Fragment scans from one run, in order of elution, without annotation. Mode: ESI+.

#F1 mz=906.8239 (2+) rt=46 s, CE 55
158.9639, 999
226.9512, 833
362.9254, 29
227.9542, 19
159.9670, 14

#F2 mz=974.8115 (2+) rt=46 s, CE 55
226.9512, 999
158.9640, 939
362.9256, 62
227.9546, 29
430.9125, 20
159.9675, 16
294.9378, 15

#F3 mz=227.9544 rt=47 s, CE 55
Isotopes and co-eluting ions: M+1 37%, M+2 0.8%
90.9771, 999
91.9805, 26

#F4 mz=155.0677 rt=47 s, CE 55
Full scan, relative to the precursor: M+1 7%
89.0281, 999
143.2254, 915
141.4869, 889
111.7885, 834
84.6012, 825
70.4481, 756
69.4760, 755

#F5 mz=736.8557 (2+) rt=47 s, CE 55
158.9639, 999
226.9511, 588
159.9673, 19
227.9544, 18

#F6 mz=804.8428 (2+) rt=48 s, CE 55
158.9639, 999
226.9511, 805
227.9545, 27
159.9671, 22
362.9259, 17

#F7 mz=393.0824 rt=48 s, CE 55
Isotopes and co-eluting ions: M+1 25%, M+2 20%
168.9255, 999
107.1607, 902
65.2576, 797
99.9021, 744
165.4578, 725
51.7572, 673

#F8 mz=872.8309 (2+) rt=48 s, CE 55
226.9512, 999
158.9639, 946
227.9544, 36
362.9255, 34
159.9672, 21
294.9391, 12

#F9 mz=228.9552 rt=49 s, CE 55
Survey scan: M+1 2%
90.9771, 999
91.9804, 251
92.9813, 232
62.9829, 11
124.9706, 10

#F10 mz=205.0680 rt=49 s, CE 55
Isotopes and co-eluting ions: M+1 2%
149.0235, 999
205.0683, 998
70.4107, 807
132.9470, 772
118.5401, 727
92.4113, 723
119.2245, 718
145.6087, 713
107.5417, 693
68.2566, 676

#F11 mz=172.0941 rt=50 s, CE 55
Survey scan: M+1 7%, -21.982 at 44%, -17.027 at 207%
172.0941, 999
72.0452, 210
84.9600, 202
55.0550, 125
87.0443, 117
60.0241, 85

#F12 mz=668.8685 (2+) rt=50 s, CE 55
158.9639, 999
226.9510, 497
159.9669, 22
227.9538, 18

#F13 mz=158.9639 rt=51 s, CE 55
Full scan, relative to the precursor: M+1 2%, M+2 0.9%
90.9771, 999
65.9624, 39
94.3650, 35
91.8624, 35
131.4564, 33
57.6743, 33
104.5890, 32
53.6869, 30
53.4227, 28
50.3753, 28

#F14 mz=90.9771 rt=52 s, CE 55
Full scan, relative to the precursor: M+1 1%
72.0815, 999
86.0968, 935

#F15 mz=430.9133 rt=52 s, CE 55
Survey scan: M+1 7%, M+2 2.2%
90.9771, 999
158.9636, 46

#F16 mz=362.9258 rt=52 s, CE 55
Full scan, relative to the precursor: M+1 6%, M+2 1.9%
90.9771, 999

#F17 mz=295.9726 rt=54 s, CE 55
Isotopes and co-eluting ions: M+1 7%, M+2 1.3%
159.9979, 999
266.9988, 91
283.0300, 74
91.0577, 73
90.9771, 68
73.0474, 25
225.0430, 23
64.9782, 12
161.0014, 12

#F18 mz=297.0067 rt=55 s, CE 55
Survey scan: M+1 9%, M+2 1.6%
159.9979, 999
266.9987, 203
91.0577, 168
283.0302, 138
73.0474, 79
225.0425, 60
161.0023, 36
227.0215, 29
267.9988, 24
284.0310, 21

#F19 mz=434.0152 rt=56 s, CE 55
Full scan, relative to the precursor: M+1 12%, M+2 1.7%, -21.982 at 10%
159.9979, 999
161.0013, 24

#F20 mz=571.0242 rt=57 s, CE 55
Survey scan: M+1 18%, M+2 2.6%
159.9980, 999
161.0015, 29

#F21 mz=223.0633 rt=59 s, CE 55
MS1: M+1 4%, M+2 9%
209.0116, 999
91.0580, 722
73.0474, 358
169.0349, 191
93.0703, 160
210.0113, 153
217.9658, 80
214.9851, 71
207.0315, 61
79.0215, 48

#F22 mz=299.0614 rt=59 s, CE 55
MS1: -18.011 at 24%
91.0578, 999
159.9980, 950
268.9969, 600
285.0276, 498
267.9991, 429
284.0313, 392
73.0474, 379
266.9982, 379
283.0301, 347
161.0012, 323

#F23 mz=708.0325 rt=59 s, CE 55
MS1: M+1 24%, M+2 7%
159.9980, 999
161.0018, 29

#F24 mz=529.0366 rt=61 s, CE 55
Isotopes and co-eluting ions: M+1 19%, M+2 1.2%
159.9980, 999
392.0278, 52
295.0116, 32
273.0297, 23
161.0012, 19

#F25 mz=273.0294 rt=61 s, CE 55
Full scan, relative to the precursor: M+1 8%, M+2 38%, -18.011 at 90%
203.0240, 999
273.0288, 695
176.0135, 692
97.0079, 270
231.0189, 234
194.0240, 206
255.0183, 171
60.9586, 89
55.0188, 71
57.0709, 56

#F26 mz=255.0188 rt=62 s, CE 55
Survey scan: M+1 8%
203.0240, 999
176.0132, 732
97.0079, 373
194.0238, 276
231.0189, 237
55.0187, 202
78.9976, 111
255.0185, 102
139.0180, 98
148.0183, 71

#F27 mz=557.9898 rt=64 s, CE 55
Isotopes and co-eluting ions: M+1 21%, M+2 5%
159.9979, 999
144.0031, 400
250.9458, 331
289.9692, 82
347.9600, 35
249.9381, 26
161.0010, 20
251.9481, 17
258.9390, 17

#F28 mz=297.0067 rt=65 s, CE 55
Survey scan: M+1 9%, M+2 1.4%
159.9979, 999
266.9986, 220
91.0578, 184
283.0305, 166
73.0475, 91
225.0426, 72
284.0297, 33
223.0274, 21
161.0012, 20
227.0213, 17

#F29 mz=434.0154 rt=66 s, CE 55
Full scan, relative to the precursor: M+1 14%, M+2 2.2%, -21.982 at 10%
159.9979, 999
161.0015, 31

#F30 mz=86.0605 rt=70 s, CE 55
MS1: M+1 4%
86.0606, 999
69.0342, 65
67.0548, 7
69.0706, 7
68.0503, 6

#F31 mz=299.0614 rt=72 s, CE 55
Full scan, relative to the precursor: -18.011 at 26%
91.0578, 999
267.9984, 626
268.9970, 590
266.9987, 544
73.0475, 533
283.0295, 394
285.0282, 368
299.0615, 348
284.0305, 283
93.0547, 225

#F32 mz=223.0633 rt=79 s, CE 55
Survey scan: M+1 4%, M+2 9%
209.0112, 999
91.0581, 519
73.0474, 354
93.0703, 175
210.0115, 126
214.9858, 119
169.0342, 62
207.0320, 55
134.0597, 38
151.0240, 36

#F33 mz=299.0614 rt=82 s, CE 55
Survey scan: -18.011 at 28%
91.0578, 999
268.9970, 613
266.9984, 524
73.0474, 437
267.9995, 404
283.0300, 399
284.0298, 370
285.0300, 270
299.0604, 260
93.0546, 209

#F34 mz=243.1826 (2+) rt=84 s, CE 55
102.0916, 999
123.1169, 247
81.0704, 225
84.0813, 147
62.0608, 108
103.0948, 55
128.1071, 43
67.0551, 40
58.0660, 38
95.0859, 34

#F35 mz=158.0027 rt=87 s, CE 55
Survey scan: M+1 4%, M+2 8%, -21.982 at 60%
97.0079, 999
125.0025, 429
78.9976, 247
55.9352, 189
106.9921, 188
72.9378, 98
128.9508, 42
90.9481, 41
95.0495, 40
72.0816, 37

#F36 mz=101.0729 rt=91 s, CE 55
56.0503, 999
82.0657, 232
55.0551, 103
72.0815, 88
57.0536, 70
57.0707, 28

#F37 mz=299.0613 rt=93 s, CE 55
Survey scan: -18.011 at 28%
91.0578, 999
268.9964, 604
266.9991, 534
267.9987, 492
285.0287, 455
73.0475, 445
283.0293, 428
299.0618, 321
284.0302, 308
93.0545, 171

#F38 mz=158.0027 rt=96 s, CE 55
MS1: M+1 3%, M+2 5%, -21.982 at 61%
97.0080, 999
125.0025, 423
78.9976, 252
55.9352, 194
106.9922, 174
72.9378, 91
90.9481, 49
120.0237, 39
84.0449, 37
128.9507, 35

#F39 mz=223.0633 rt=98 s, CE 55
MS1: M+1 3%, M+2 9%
209.0113, 999
91.0580, 653
73.0476, 387
207.0319, 213
93.0703, 204
169.0344, 155
210.0111, 142
105.8817, 37
121.0651, 36
88.0931, 35

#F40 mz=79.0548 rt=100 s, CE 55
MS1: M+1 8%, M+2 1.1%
79.0548, 999
53.0395, 358
63.9985, 88
77.0392, 47
51.0238, 43
61.0115, 24
55.0187, 16
50.0159, 14
62.0193, 9
54.0428, 9

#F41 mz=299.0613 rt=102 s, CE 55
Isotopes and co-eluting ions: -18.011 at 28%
91.0578, 999
268.9960, 500
267.9985, 487
285.0275, 465
73.0474, 391
266.9989, 336
283.0295, 336
299.0616, 329
284.0317, 259
75.0444, 89

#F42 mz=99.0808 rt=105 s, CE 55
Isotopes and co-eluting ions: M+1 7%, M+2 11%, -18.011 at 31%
81.0705, 999
56.0504, 453
79.0549, 252
55.0552, 231
99.0808, 186
82.0658, 126
57.0344, 60
72.0814, 50
82.0734, 49
53.0396, 38

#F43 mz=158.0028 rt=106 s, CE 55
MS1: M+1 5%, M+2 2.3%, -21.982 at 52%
97.0080, 999
125.0025, 441
78.9976, 260
106.9922, 192
55.9353, 180
72.9377, 84
120.0237, 39
128.9502, 38
90.9480, 37
95.0496, 33

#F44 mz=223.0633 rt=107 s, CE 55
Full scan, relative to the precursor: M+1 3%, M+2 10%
209.0112, 999
91.0581, 658
73.0476, 331
93.0702, 268
210.0113, 195
169.0344, 149
207.0322, 87
214.9858, 77
79.0548, 52
165.0549, 39

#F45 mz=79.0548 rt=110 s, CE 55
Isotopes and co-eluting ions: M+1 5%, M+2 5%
79.0548, 999
53.0395, 332
63.9985, 97
77.0392, 44
51.0238, 38
61.0114, 28
55.0187, 14
54.0427, 11
62.0193, 7

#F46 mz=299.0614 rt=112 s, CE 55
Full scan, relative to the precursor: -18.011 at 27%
91.0578, 999
266.9989, 509
268.9959, 492
283.0299, 490
73.0474, 433
267.9990, 380
285.0297, 306
284.0303, 303
299.0623, 275
225.0421, 177

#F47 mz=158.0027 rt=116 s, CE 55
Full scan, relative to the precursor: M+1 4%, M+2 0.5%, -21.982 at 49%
97.0080, 999
125.0026, 441
78.9976, 226
106.9922, 180
55.9353, 174
72.9378, 85
90.9482, 37
120.0239, 32
128.9508, 30
95.0495, 30

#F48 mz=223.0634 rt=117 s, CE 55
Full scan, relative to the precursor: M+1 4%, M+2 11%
209.0113, 999
91.0579, 529
93.0702, 287
73.0474, 243
207.0317, 157
169.0344, 146
210.0120, 134
214.9850, 54
190.9991, 40
121.0642, 37

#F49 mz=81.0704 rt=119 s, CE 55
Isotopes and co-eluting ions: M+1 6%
81.0704, 999
79.0548, 729
53.0395, 173
65.0393, 31
53.0030, 22
66.0471, 21
55.0551, 20
54.0427, 15
51.0236, 7

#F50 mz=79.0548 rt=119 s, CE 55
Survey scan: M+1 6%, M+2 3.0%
79.0548, 999
53.0395, 350
63.9985, 115
51.0238, 44
77.0392, 40
61.0115, 34
54.0429, 13
55.0187, 12
50.0160, 12
62.0194, 10

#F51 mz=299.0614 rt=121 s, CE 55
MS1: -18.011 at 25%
91.0578, 999
268.9974, 484
266.9985, 449
73.0475, 440
284.0296, 335
267.9988, 332
285.0284, 283
283.0307, 251
225.0422, 164
299.0612, 94

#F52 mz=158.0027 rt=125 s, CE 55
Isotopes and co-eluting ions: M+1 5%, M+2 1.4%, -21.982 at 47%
97.0080, 999
125.0025, 481
78.9976, 239
106.9921, 183
55.9352, 167
72.9378, 82
128.9509, 35
90.9481, 32
146.9616, 28
60.9872, 28

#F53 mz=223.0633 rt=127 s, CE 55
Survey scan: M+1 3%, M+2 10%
209.0110, 999
91.0580, 520
73.0474, 379
93.0702, 185
210.0136, 135
169.0346, 134
207.0320, 74
79.0546, 50
214.9852, 49
165.0534, 42

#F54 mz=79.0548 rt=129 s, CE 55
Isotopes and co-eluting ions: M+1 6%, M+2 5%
79.0548, 999
53.0395, 360
63.9985, 95
77.0392, 52
51.0238, 41
61.0115, 33
55.0187, 17
54.0428, 10
62.0193, 9
50.0159, 7

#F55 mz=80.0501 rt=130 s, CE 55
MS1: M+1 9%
80.0501, 999
53.0395, 174
63.9986, 30
77.0392, 15
54.0428, 14
51.0238, 13
65.0393, 10
53.0031, 9
66.0472, 9
61.0115, 7

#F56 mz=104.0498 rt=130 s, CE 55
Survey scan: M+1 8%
104.0498, 999
95.0496, 129
53.0395, 95
77.0393, 10
51.0238, 9
81.0341, 9
96.0529, 5

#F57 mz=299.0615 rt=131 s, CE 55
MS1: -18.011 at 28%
91.0578, 999
268.9972, 498
266.9991, 437
267.9989, 418
283.0297, 355
73.0475, 345
285.0271, 345
299.0629, 313
284.0306, 261
93.0545, 100

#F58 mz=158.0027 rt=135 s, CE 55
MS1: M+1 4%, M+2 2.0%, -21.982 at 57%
97.0080, 999
125.0026, 486
78.9976, 258
106.9922, 192
55.9352, 163
72.9378, 84
90.9481, 38
120.0236, 34
128.9508, 34
95.0495, 29

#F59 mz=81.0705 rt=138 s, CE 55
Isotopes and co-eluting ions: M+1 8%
81.0705, 999
79.0548, 682
53.0395, 168
66.0472, 29
65.0394, 27
53.0031, 23
55.0552, 17
54.0428, 15

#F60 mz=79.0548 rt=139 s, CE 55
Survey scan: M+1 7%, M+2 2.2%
79.0549, 999
53.0395, 330
63.9985, 105
77.0392, 46
51.0239, 36
61.0115, 31
55.0187, 19
50.0160, 12
62.0193, 10
54.0428, 10

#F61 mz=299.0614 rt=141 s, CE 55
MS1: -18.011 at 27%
91.0577, 999
268.9972, 645
267.9988, 520
266.9977, 505
285.0282, 501
283.0298, 488
299.0612, 375
73.0474, 361
284.0303, 284
92.0571, 163

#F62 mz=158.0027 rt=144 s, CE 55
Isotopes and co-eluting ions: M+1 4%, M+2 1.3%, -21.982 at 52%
97.0080, 999
125.0026, 455
78.9976, 267
106.9922, 201
55.9353, 156
72.9378, 82
120.0238, 39
90.9481, 33
128.9507, 32
95.0495, 26

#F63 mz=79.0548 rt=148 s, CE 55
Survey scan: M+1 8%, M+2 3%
79.0548, 999
53.0395, 340
63.9985, 112
77.0391, 47
51.0238, 39
61.0114, 34
50.0160, 16
55.0188, 15
54.0428, 11
62.0192, 9

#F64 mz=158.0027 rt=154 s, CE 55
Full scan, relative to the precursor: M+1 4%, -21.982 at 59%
97.0080, 999
125.0026, 480
78.9976, 224
106.9922, 167
55.9353, 138
72.9378, 74
99.0444, 58
120.0237, 40
90.9482, 37
128.9509, 33

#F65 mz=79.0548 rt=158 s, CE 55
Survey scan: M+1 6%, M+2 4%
79.0548, 999
53.0395, 331
63.9985, 110
77.0392, 42
51.0238, 37
61.0114, 34
55.0188, 14
62.0193, 9
50.0160, 9
54.0428, 9

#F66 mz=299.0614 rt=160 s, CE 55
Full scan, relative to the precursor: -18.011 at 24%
91.0578, 999
268.9969, 632
266.9983, 528
73.0473, 483
285.0285, 481
267.9987, 471
283.0305, 445
284.0306, 370
299.0606, 285
227.0395, 179

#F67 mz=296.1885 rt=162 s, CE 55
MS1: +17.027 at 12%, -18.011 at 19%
266.9987, 999
91.0579, 785
283.0302, 709
73.0475, 376
113.0969, 320
225.0427, 308
143.1348, 108
227.0222, 106
154.1226, 100
223.0268, 96

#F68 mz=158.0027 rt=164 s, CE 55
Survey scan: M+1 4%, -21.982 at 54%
97.0079, 999
125.0025, 431
78.9976, 213
106.9921, 166
55.9352, 149
72.9377, 83
120.0235, 38
128.9507, 32
95.0491, 31
90.9482, 30

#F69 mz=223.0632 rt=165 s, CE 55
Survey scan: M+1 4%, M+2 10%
209.0114, 999
91.0582, 604
73.0474, 352
93.0702, 290
169.0345, 170
210.0105, 144
207.0322, 139
214.9855, 77
79.0548, 49
165.1065, 39

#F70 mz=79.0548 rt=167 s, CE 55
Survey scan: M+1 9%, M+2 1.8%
79.0548, 999
53.0395, 310
63.9985, 100
77.0392, 41
51.0238, 39
61.0114, 33
55.0187, 15
50.0159, 12
62.0193, 9
54.0428, 7

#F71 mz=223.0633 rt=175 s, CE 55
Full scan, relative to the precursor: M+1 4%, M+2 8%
209.0114, 999
91.0581, 562
73.0474, 263
93.0702, 200
207.0317, 151
169.0346, 149
210.0110, 70
214.9854, 50
79.0550, 45
196.9759, 40

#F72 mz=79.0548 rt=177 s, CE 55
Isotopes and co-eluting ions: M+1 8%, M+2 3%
79.0548, 999
53.0394, 305
63.9985, 102
77.0392, 45
51.0238, 41
61.0115, 28
55.0187, 16
54.0428, 10
50.0159, 10

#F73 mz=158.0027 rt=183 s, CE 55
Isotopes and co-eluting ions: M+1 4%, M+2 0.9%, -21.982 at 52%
97.0080, 999
125.0026, 452
78.9976, 237
106.9922, 175
55.9352, 129
72.9378, 61
120.0238, 38
90.9481, 37
95.0497, 32
128.9507, 27

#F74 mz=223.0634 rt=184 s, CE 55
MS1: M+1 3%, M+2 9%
209.0114, 999
91.0581, 587
73.0475, 322
93.0702, 163
210.0107, 148
169.0341, 127
207.0319, 72
214.9846, 68
196.9756, 56
79.0546, 47

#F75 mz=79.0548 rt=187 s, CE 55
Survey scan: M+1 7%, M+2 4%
79.0548, 999
53.0394, 323
63.9985, 109
77.0392, 45
51.0238, 37
61.0114, 34
55.0187, 17
54.0428, 12
50.0160, 8

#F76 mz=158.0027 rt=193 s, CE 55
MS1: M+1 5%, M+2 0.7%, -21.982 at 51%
97.0079, 999
125.0025, 477
78.9976, 231
106.9921, 174
55.9353, 144
72.9378, 76
120.0237, 43
95.0496, 28
53.0395, 23
90.9481, 22

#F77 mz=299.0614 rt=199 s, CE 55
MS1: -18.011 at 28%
91.0578, 999
268.9969, 588
73.0474, 435
266.9982, 416
267.9989, 409
283.0302, 334
285.0291, 322
284.0306, 260
299.0616, 211
93.0546, 98

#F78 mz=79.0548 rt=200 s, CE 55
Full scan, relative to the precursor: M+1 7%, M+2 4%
79.0548, 999
53.0395, 317
63.9985, 105
77.0392, 47
51.0238, 44
61.0115, 38
55.0188, 18
54.0427, 11
62.0193, 10
50.0159, 7

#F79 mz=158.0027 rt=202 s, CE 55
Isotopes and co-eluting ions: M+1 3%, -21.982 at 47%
97.0079, 999
125.0025, 430
78.9976, 234
106.9921, 184
55.9352, 118
72.9378, 62
120.0238, 34
95.0496, 28
128.9503, 26
60.9872, 21

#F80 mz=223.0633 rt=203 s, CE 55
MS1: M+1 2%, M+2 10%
209.0112, 999
91.0579, 692
73.0474, 377
93.0704, 329
169.0341, 154
210.0117, 126
214.9855, 76
207.0310, 75
79.0548, 49
196.9757, 43

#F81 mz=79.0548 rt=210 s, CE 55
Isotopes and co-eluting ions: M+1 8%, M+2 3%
79.0548, 999
53.0394, 346
63.9985, 117
77.0392, 41
51.0238, 39
61.0114, 33
55.0187, 16
50.0160, 10
62.0193, 10
54.0428, 8

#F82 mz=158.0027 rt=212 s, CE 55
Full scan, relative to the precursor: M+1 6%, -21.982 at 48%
97.0080, 999
125.0025, 460
78.9976, 238
106.9922, 179
55.9352, 116
72.9377, 51
120.0236, 41
95.0492, 29
53.0395, 26
90.9481, 26

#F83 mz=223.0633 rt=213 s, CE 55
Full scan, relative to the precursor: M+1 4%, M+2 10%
209.0112, 999
91.0583, 405
73.0474, 346
93.0704, 212
207.0316, 140
210.0126, 63
214.9861, 53
95.0496, 42
79.0548, 41
169.0336, 41

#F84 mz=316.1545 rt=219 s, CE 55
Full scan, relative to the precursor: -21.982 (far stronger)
96.0810, 999
102.0915, 277
58.0660, 199
245.2182, 177

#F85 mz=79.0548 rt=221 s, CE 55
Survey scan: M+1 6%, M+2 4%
79.0548, 999
53.0394, 368
63.9985, 111
77.0391, 49
51.0238, 42
61.0114, 32
50.0160, 13
55.0187, 13
54.0428, 10
62.0192, 9

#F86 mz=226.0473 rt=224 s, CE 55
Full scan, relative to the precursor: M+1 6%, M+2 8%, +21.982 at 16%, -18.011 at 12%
120.0389, 999
199.0864, 276
88.0672, 141
181.0759, 113
74.0518, 108
118.9621, 89
90.9675, 80
134.0543, 75
118.0322, 48
102.9852, 46

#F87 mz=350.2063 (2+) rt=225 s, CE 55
145.0494, 999
202.1070, 849
99.0444, 848
81.0704, 821
84.0813, 777
123.1168, 626
114.5653, 580
143.0939, 563
102.0916, 476
159.0650, 379

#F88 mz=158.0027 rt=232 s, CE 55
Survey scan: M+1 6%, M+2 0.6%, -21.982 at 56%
97.0079, 999
125.0025, 437
78.9976, 212
106.9921, 173
55.9352, 95
72.9378, 58
120.0239, 31
90.9482, 27
95.0496, 26
53.0394, 25

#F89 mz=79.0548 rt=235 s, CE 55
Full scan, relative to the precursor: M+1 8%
79.0548, 999
53.0394, 364
63.9985, 113
77.0392, 43
51.0238, 42
61.0114, 34
55.0188, 19
50.0160, 14
54.0428, 10
62.0193, 8

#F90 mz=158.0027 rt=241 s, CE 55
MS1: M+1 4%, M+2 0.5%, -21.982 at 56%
97.0079, 999
125.0025, 433
78.9976, 235
106.9921, 147
55.9352, 101
72.9378, 47
120.0235, 39
95.0493, 36
57.0708, 24
53.0395, 23

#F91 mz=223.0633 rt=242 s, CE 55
209.0111, 999
91.0582, 608
73.0475, 386
93.0703, 320
207.0316, 206
169.0341, 174
210.0121, 142
118.0323, 137
214.9851, 76
190.9993, 60

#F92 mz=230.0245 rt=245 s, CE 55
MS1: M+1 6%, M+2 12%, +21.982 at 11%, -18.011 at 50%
74.0065, 999
107.9939, 587
120.0389, 373
106.9622, 189
118.0232, 169
78.9676, 150
152.0104, 94
88.0671, 85
122.9393, 84
89.0254, 77

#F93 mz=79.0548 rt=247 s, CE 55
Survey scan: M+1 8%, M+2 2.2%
79.0548, 999
53.0394, 324
63.9985, 128
77.0392, 49
51.0238, 42
61.0115, 42
55.0187, 16
62.0192, 10
54.0427, 9
50.0159, 8

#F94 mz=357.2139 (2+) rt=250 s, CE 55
99.0444, 999
81.0704, 813
84.0812, 752
159.0650, 678
145.0493, 576
123.1168, 509
216.1227, 500
115.0390, 490
102.0915, 487
202.1069, 468

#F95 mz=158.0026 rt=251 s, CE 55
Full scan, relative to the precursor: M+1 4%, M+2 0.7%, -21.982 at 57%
97.0080, 999
125.0025, 474
78.9976, 229
106.9921, 176
55.9352, 96
72.9377, 54
120.0238, 43
95.0495, 36
130.0650, 32
128.9509, 26

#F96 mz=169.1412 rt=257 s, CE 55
153.1144, 999
169.1412, 214
152.1068, 159
139.1032, 76
124.0843, 32
138.0959, 16
151.1031, 14
167.1258, 11

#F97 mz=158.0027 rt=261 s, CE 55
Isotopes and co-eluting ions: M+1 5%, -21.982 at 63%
97.0079, 999
125.0025, 447
78.9976, 220
106.9921, 171
55.9352, 83
113.0966, 42
72.9378, 39
95.0495, 37
120.0235, 36
128.1155, 36

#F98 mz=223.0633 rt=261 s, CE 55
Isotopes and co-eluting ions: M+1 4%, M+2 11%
209.0112, 999
91.0579, 568
73.0474, 351
93.0702, 200
169.0342, 147
210.0119, 125
207.0313, 68
214.9844, 45
192.9806, 38
190.9994, 37

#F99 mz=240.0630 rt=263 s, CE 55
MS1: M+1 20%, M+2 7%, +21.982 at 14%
134.0543, 999
88.0672, 179
135.0577, 156
118.9620, 136
102.0827, 119
59.0410, 102
90.9674, 87
102.9852, 51
136.9727, 43
133.0508, 38

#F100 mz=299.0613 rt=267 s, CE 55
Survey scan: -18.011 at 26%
91.0578, 999
268.9948, 479
285.0276, 397
266.9985, 389
283.0288, 342
267.9994, 328
73.0474, 290
284.0302, 271
299.0612, 190
225.0428, 144

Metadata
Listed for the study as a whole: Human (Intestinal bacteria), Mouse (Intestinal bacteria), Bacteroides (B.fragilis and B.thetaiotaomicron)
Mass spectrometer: Thermo Q-Exactive HF
Preparation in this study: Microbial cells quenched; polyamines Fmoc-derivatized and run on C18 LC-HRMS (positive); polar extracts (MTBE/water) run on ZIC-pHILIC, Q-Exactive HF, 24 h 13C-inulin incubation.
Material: culture medium supernatant
Method: Fmoc-derivatization-LC-HRMS
Treatment: 13C-labelled inulin tracer
Time: 24 h
Dataset: Investigation of polyamine biosynthesis and metabolism in gut microbiome by stale isotope resolved metabolomics
